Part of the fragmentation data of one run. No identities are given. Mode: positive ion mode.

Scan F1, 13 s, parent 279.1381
180.9034 100
212.8497 37
196.8790 17
164.9299 13
158.9214 12
112.8958 4

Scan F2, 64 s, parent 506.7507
506.7521 100
127.0866 45
442.7212 32
155.0818 21
443.2223 18
244.1275 12
484.2412 8
498.2323 7
385.1856 6
498.7343 6
394.1951 5
70.0631 5
147.0771 5
485.2437 5

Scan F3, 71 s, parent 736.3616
736.3604 100
110.0716 24
197.1035 19
257.1251 15
214.1309 14
727.8509 13
663.3271 11
585.3001 11
258.1097 11
607.8121 10
728.3490 9
663.8262 9
599.2966 8
439.2425 8

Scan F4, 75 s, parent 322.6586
110.0717 100
228.9784 15
136.9328 15
136.0745 15
154.9432 14
231.1263 10
176.1170 7
225.1004 6
202.1102 6
232.1301 6
93.0440 6
84.0826 6
123.0548 6
152.0807 6

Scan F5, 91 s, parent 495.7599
155.0814 100
127.0863 98
70.0643 33
244.1303 30
226.1193 28
128.0899 14
418.7210 13
419.2205 10
370.1938 9
283.1396 9
365.1676 9
213.1218 8
195.1139 8
454.2444 8

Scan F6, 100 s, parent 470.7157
470.7161 100
467.7086 9
416.1900 8
288.0952 8
417.1903 6
181.0710 5
440.2269 5
468.2166 5
225.0368 5
434.2052 4
343.1729 3
155.0828 3
228.9789 3
164.9293 3

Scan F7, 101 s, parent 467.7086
181.0719 100
416.1903 60
417.0961 44
288.0947 41
127.0883 29
273.0498 26
237.0271 25
155.0842 20
399.0884 20
219.0207 19
417.1910 14
213.1220 14
394.1605 13
255.0473 13

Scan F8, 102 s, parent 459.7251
181.0722 100
459.7248 75
335.1548 46
456.7163 32
448.2039 28
155.0821 22
335.6555 18
434.2059 16
457.2159 14
448.7093 13
434.7039 12
280.1202 12
129.1008 12
127.0862 12

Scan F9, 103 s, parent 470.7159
470.7152 100
181.0722 22
416.1881 11
417.0914 6
225.0374 6
467.7093 6
468.2079 6
288.0916 5
417.1944 4
440.2236 4
273.0596 4
129.1048 3
127.0874 3
182.0743 3

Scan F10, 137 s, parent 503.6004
244.1301 100
341.1819 42
271.1532 40
127.0863 39
129.1020 29
70.0642 29
147.0773 26
195.1152 23
112.0873 23
310.1761 16
492.2664 15
115.0863 15
155.0825 14
84.0431 14

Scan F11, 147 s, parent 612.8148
127.0864 100
612.8129 86
155.0813 85
466.2776 40
213.1239 38
254.1612 19
70.0645 18
226.1187 15
584.3030 13
535.7770 12
467.2790 12
252.1342 11
128.0899 10
269.1602 10

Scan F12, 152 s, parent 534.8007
155.0831 100
127.0879 76
380.2335 49
244.1321 38
283.1800 34
126.0562 29
195.1150 25
252.1374 22
70.0657 19
477.2867 17
129.1034 15
526.3038 15
98.0611 14
167.1199 13

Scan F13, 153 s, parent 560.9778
560.9778 100
127.0879 61
155.0831 60
407.2333 35
244.1320 31
310.1801 27
70.0655 26
341.1879 26
213.1265 19
408.2381 19
252.1375 18
195.1151 17
349.1910 14
254.1641 13

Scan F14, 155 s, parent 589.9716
155.0836 100
127.0881 98
226.1218 62
244.1327 52
70.0657 51
129.1038 42
283.1441 35
157.0992 33
380.2336 33
283.1797 28
390.2511 24
115.0881 21
195.1154 21
198.1261 21

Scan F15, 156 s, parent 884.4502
244.1319 100
884.4500 78
157.0991 21
185.0938 19
147.0784 13
245.1346 12
380.2342 10
283.1797 9
762.8881 8
467.2648 8
792.9070 7
763.3905 7
875.9387 7
792.4064 6

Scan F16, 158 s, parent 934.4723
934.4725 100
244.1318 49
155.0831 39
127.0877 31
856.9341 14
331.1646 14
857.4341 12
252.1364 10
812.4096 7
147.0784 6
245.1345 6
857.9374 6
812.9110 5
747.3947 5

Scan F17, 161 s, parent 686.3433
155.0781 100
127.0836 84
283.1335 34
226.1142 33
126.0519 33
252.1293 31
380.2207 31
283.1700 28
129.0993 27
195.1085 27
70.0632 26
407.2203 21
266.1084 21
504.2691 19

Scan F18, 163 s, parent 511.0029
127.0810 100
155.0743 90
70.0616 63
226.1090 39
244.1188 39
380.2119 33
126.0491 32
129.0972 32
283.1653 30
98.0557 30
195.1042 26
349.1698 25
252.1240 23
283.1277 22

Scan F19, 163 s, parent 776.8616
155.0750 100
226.1089 80
127.0809 75
380.2118 67
283.1281 59
129.0973 58
70.0619 50
283.1635 48
157.0898 42
252.1235 41
126.0490 39
195.1044 37
477.2591 34
756.3347 34

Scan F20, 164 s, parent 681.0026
155.0752 100
127.0813 76
126.0494 31
380.2128 30
252.1239 26
195.1045 24
70.0621 24
129.0968 23
226.1102 23
283.1650 21
283.1292 18
244.1201 17
167.1118 15
477.2587 13

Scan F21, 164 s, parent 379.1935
232.1309 100
197.0955 52
379.1934 42
120.0760 23
110.0659 21
115.0808 20
175.1127 18
140.0754 17
130.0440 17
112.0823 17
233.1325 15
155.0772 14
215.1052 13
305.1488 13

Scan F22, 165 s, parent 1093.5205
1093.5216 100
244.1231 21
755.8443 12
727.3341 9
756.3470 9
663.3081 7
727.8344 7
331.1525 7
663.8095 6
804.3710 5
599.2826 5
607.7936 5
380.2181 5
585.2837 5

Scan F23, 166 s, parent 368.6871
120.0773 100
86.0942 25
129.0988 25
258.1372 25
191.1116 18
130.0821 17
219.1078 14
102.0513 14
84.0780 14
173.0853 13
276.1494 11
147.1103 11
201.0818 9
121.0817 8

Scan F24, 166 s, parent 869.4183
244.1229 100
755.8445 22
331.1525 19
147.0723 18
756.3456 15
380.2183 11
245.1257 10
226.1128 9
504.2326 9
663.3071 8
70.0630 7
283.1328 7
155.0774 7
227.0971 7

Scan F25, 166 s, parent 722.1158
155.0775 100
226.1129 87
380.2195 75
127.0829 74
283.1324 66
157.0925 55
283.1688 54
129.0986 52
70.0629 44
195.1079 38
252.1274 36
244.1225 36
126.0510 36
477.2631 34

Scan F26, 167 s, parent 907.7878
907.7864 100
244.1261 67
380.2226 40
226.1154 31
157.0952 28
598.8151 24
283.1369 22
720.3907 22
283.1725 22
155.0792 20
185.0897 20
477.2730 20
457.7523 20
623.3405 18

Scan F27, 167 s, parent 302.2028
86.0946 100
157.1309 62
197.0997 16
136.0730 10
120.0787 8
110.0697 7
87.0986 6
118.0858 5
112.0816 5
185.1296 5
91.0532 4
231.1659 4
158.1326 4

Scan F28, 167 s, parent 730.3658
244.1258 100
155.0793 53
127.0845 33
147.0741 24
380.2228 20
70.0637 18
252.1305 17
126.0530 16
195.1104 15
331.1564 15
226.1157 15
283.1726 14
245.1286 11
283.1368 10

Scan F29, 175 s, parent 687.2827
136.0726 100
249.1546 77
277.1486 49
279.0920 27
411.1417 26
248.0823 26
133.0576 16
251.0975 16
250.1578 14
137.0760 9
231.0563 9
278.1518 8
687.2816 8
555.2328 7

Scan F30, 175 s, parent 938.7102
885.1135 100
226.1140 94
786.3991 94
885.4498 76
155.0781 75
938.7112 69
786.0649 63
884.7797 60
786.7343 57
127.0835 48
354.1689 41
885.7838 39
283.1343 35
787.0673 32

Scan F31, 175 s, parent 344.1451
136.0728 100
110.0682 18
249.1552 10
137.0761 9
88.0369 7
86.0943 7
91.0523 7
176.1144 4
277.1472 3
133.0586 3
250.1563 3
120.0755 3
119.0460 3
107.0466 2

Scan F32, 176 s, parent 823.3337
226.1140 100
283.1342 45
786.3999 43
155.0782 40
157.0931 38
70.0635 38
786.0648 33
380.2200 32
786.7350 29
127.0836 26
198.1198 26
354.1703 25
115.0840 24
185.0877 22

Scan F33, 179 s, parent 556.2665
554.3132 100
213.1335 62
70.0679 44
226.1300 38
155.0883 36
127.0924 32
279.1461 29
434.2540 24
115.0918 21
336.1714 20
169.1067 16
341.2025 15
157.1057 15
283.1533 15

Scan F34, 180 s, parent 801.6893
226.1236 100
155.0844 47
786.4308 41
157.0998 34
786.7687 34
70.0665 34
244.1355 33
115.0884 32
354.1851 30
656.0317 29
786.1006 27
656.3648 27
283.1449 24
127.0898 22

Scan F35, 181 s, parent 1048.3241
244.1349 100
1048.3190 81
155.0849 78
226.1247 55
127.0900 38
548.3309 35
984.8720 33
195.1192 32
252.1400 29
331.1700 27
985.2047 23
198.1293 21
101.0736 21
70.0660 20

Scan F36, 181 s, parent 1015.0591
1015.0582 100
155.0851 40
244.1346 27
791.4578 23
252.1399 21
127.0894 19
226.1240 17
548.3292 17
937.5172 16
389.1913 14
777.3732 14
938.0203 12
632.3167 12
451.2767 10

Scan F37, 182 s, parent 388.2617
133.0885 100
89.0610 79
120.0837 28
177.1157 23
110.0734 15
136.0767 8
129.1051 7
371.2304 6
240.1033 5
221.1421 5
90.0641 5
176.1217 5
288.2090 4
175.1229 4

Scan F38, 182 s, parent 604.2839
136.0785 100
133.0630 35
248.0931 32
231.0653 29
303.1506 25
521.2571 19
279.1031 19
202.0859 12
70.0651 11
226.1245 11
251.1069 11
86.0975 11
230.0815 10
213.0561 8

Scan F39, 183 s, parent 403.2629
173.1319 100
86.0979 44
201.1277 18
203.1428 11
174.1351 8
136.0788 6
87.1012 5
250.1236 4
128.1089 4
87.0568 4
199.1840 3
202.1307 2
233.0977 2
204.1448 1

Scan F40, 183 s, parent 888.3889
365.1526 100
202.0863 56
478.2382 40
888.3891 25
411.1594 20
136.0784 19
366.1559 19
641.3040 16
277.1604 12
524.2452 11
248.0926 11
479.2409 10
249.1644 10
279.1029 8

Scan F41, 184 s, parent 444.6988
136.0785 100
202.0864 63
133.0626 17
157.0634 17
185.0589 15
174.0910 14
365.1532 11
115.0518 9
137.0806 9
231.0650 8
320.1281 8
249.1633 8
88.0409 7
87.0567 7

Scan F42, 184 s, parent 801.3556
391.2051 100
278.1187 91
250.1237 85
136.0782 27
248.0925 25
411.1594 25
392.2038 23
226.1220 21
279.1073 18
524.2437 17
801.3538 16
249.1655 14
277.1592 14
86.0977 12

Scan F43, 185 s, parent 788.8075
548.2415 100
661.3267 62
433.2132 42
304.1675 42
739.8178 35
740.3200 35
175.1225 33
173.0592 32
788.8057 31
549.2441 30
543.1773 28
671.2376 23
662.3279 23
230.0828 21

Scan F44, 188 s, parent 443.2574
229.1587 100
187.1110 33
230.1636 16
70.0661 13
142.0890 7
183.1538 5
169.0997 4
188.1129 4
136.0784 3
127.0887 3
110.0739 2
170.0822 2
72.0824 2
215.1026 2

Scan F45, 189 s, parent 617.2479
185.1687 100
166.0893 47
120.0835 46
213.1628 36
540.0145 32
277.1236 24
86.0980 21
276.1386 18
477.9975 13
186.1712 12
286.1092 11
432.1432 10
314.1032 10
231.1171 10

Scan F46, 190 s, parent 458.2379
136.0777 100
249.1641 21
129.1049 17
86.0980 10
137.0827 9
102.0583 8
213.0929 7
84.0829 7
110.0735 6
182.0839 6
119.0496 5
173.0933 5
91.0548 5
295.1717 4

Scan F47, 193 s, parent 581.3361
279.1402 100
261.1696 34
309.6963 33
327.2209 33
310.1976 17
280.1425 14
358.2235 14
214.1346 13
70.0663 12
247.1719 12
197.1077 11
213.1427 8
295.6987 8
424.2772 8

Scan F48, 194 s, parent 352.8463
110.0732 100
120.0832 40
225.1036 26
70.0662 22
112.0893 14
197.1071 14
301.1576 9
310.1622 8
152.0857 6
167.0945 6
208.0804 6
277.1472 5
111.0701 5
207.1091 5

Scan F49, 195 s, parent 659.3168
202.0866 100
365.1538 48
136.0783 36
320.1315 13
249.1650 12
366.1563 10
203.0897 9
185.0596 8
174.0913 8
157.0643 7
337.1580 6
277.1605 6
478.2380 6
295.1724 6

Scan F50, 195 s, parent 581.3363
279.1402 100
261.1693 36
327.2208 34
309.6963 32
280.1435 18
310.1959 17
214.1347 15
358.2246 13
213.1434 13
197.1085 12
70.0665 10
247.1719 9
529.3229 9
299.2244 8

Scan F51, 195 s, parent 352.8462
110.0733 100
120.0837 58
225.1033 32
70.0665 15
197.1076 14
277.1490 12
152.0844 11
112.0893 10
310.1647 8
121.0859 7
324.1600 7
83.0629 7
111.0758 7
122.0726 6

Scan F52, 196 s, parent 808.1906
226.1238 100
283.1464 60
155.0848 51
70.0660 46
380.2365 40
129.1048 39
632.3401 30
127.0898 30
115.0891 28
283.1827 27
198.1286 27
339.1748 25
477.2902 23
266.1196 22

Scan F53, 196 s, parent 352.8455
110.0733 100
120.0835 42
225.1011 22
197.1069 14
70.0660 12
277.1465 11
310.1601 10
152.0840 9
112.0895 9
103.0558 8
93.0462 8
111.0748 6
208.0753 6
179.0963 6

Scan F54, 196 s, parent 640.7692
136.0780 100
248.0929 30
133.0628 29
231.0665 16
279.1046 14
249.1646 11
251.1082 10
230.0823 9
137.0813 8
213.0557 8
411.1591 8
202.0847 7
221.0978 6
277.1609 6

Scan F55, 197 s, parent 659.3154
279.1390 100
386.7348 50
338.2072 37
435.2610 22
387.2364 21
169.1003 18
280.1424 16
394.2153 16
544.2869 15
263.1439 14
585.3141 13
141.1043 13
323.1768 13
481.2981 13

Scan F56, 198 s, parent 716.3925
496.2472 100
298.1808 94
280.1705 81
500.3144 81
383.1621 71
185.0950 68
514.2577 67
167.0843 64
627.3430 62
365.1512 57
411.2663 40
478.2368 38
716.3922 31
609.3325 29

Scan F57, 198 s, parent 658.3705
279.1382 100
386.7326 44
338.2064 37
387.2340 22
435.2601 21
280.1422 18
338.7071 16
368.2105 14
544.2847 14
330.1896 12
324.2079 11
435.7592 11
372.7349 10
481.2945 9

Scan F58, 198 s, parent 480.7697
391.2386 100
279.1382 95
195.1157 80
376.1922 53
126.0570 47
182.1254 43
70.0659 43
294.1860 41
389.2245 40
169.1362 36
197.1303 34
363.2432 31
292.1693 28
167.1202 24

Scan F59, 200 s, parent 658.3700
279.1385 100
386.7323 39
338.2056 33
280.1408 18
435.2597 17
387.2348 16
338.7070 16
368.2108 14
324.2086 12
544.2855 12
372.7367 12
289.6810 10
330.1918 10
435.7606 10

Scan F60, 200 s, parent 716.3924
298.1797 100
280.1694 81
496.2467 76
500.3156 67
514.2577 65
185.0956 64
167.0841 61
383.1617 56
627.3422 47
365.1511 42
478.2354 34
411.2666 33
383.2685 31
86.0977 29

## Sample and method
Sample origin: Homo sapiens
Mass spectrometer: maXis
Time: time point 6
Material: saliva
Extract: methanol
Data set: SEED - Saliva Metabolomics
Tags: SEED, Saliva
